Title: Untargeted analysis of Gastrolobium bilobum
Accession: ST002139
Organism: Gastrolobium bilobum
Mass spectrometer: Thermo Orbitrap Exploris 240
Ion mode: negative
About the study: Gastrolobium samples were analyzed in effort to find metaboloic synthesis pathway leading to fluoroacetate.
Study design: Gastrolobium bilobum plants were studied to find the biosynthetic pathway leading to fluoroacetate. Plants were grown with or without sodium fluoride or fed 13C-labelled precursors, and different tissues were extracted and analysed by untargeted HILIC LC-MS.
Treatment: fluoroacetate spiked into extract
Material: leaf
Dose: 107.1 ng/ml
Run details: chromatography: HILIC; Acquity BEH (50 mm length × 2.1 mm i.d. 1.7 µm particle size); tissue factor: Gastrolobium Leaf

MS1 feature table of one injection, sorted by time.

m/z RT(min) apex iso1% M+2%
320.146 0.20 9.3e4 - -
435.271 0.20 9.0e4 - -
195.066 0.20 8.6e4 - -
304.168 0.20 8.5e4 - -
345.203 0.20 7.5e4 - -
407.208 0.20 5.8e4 - -
325.141 0.20 4.8e4 - -
183.005 0.20 3.4e5 - -
249.150 0.20 3.2e5 - -
502.090 0.20 2.8e5 21 -
500.092 0.20 2.5e5 32 -
475.071 0.20 1.4e5 - -
382.185 0.20 1.0e5 - -
171.030 0.20 9.9e4 - -
282.208 0.20 7.3e4 - -
439.154 0.20 7.0e4 - -
319.187 0.20 6.2e4 - -
315.254 0.21 4.6e5 19 -
279.095 0.21 3.6e5 - -
216.099 0.21 3.1e5 - -
495.257 0.21 1.9e5 - -
51.031 0.21 1.3e5 - -
239.056 0.21 1.2e5 - -
207.077 0.21 9.7e4 - -
527.267 0.21 7.9e4 - -
136.892 0.21 6.6e4 - -
330.092 0.21 6.4e4 - -
270.073 0.21 5.9e4 - -
497.254 0.21 5.7e4 - -
458.272 0.21 5.4e4 - -
259.155 0.21 4.7e4 - -
87.020 0.21 4.7e4 - -
269.046 0.21 3.9e5 15 -
314.013 0.21 1.4e5 - -
279.163 0.21 1.0e5 - -
200.020 0.21 6.2e4 - -
621.347 0.21 5.8e4 - -
263.016 0.21 5.1e5 11 -
57.976 0.21 2.9e5 - -
225.113 0.21 1.7e5 15 -
